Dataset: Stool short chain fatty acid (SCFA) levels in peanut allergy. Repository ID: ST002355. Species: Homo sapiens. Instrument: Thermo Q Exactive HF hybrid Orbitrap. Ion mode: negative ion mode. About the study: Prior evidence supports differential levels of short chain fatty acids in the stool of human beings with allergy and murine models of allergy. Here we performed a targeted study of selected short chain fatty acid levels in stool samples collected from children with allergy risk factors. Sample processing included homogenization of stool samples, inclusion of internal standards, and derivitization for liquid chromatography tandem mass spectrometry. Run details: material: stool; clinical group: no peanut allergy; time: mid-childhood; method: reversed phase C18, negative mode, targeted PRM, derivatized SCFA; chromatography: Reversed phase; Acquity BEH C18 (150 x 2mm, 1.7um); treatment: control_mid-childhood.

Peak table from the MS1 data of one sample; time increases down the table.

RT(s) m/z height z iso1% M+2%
357 296.0528 5.0e3 - - -
358 250.0471 2.1e4 - - -
358 257.1201 9.6e3 - - -
358 416.2424 6.9e3 - - -
358 377.8443 6.2e3 - - -
358 156.9150 5.4e3 - - -
358 200.9974 2.9e4 - - -
358 221.1044 1.6e4 - - -
358 377.0664 8.9e3 - - -
358 182.9454 7.6e3 - - -
358 291.0740 6.1e3 - - -
358 165.0550 5.6e3 - - -
358 284.9323 5.5e3 - - -
358 388.0989 5.5e3 - - -
358 423.8437 5.3e3 - - -
358 344.9795 5.3e3 - - -
358 483.8547 5.0e3 - - -
358 247.1381 8.6e3 - - -
359 199.8991 9.5e3 - - -
359 395.9619 6.3e3 - - -
359 182.8995 9.8e3 - - -
359 329.1028 8.9e3 - - -
359 293.1260 3.6e4 1 14 -
359 356.1218 1.7e4 - - -
359 308.0893 1.4e4 - - -
359 324.8827 9.9e3 - - -
359 339.9122 9.1e3 - - -
359 156.8943 8.3e3 - - -
359 193.9318 5.8e3 - - -
359 421.8428 5.2e3 - - -
360 292.8707 6.2e3 - - -
360 390.8925 6.0e3 - - -
360 280.9385 5.6e3 - - -
360 171.9404 5.0e3 - - -
360 199.8993 1.1e4 - - -
360 301.9347 8.5e3 - - -
361 174.0015 9.5e3 - - -
361 330.0948 5.7e3 - - -
361 256.9374 5.0e3 - - -
361 284.0892 2.2e4 - - -
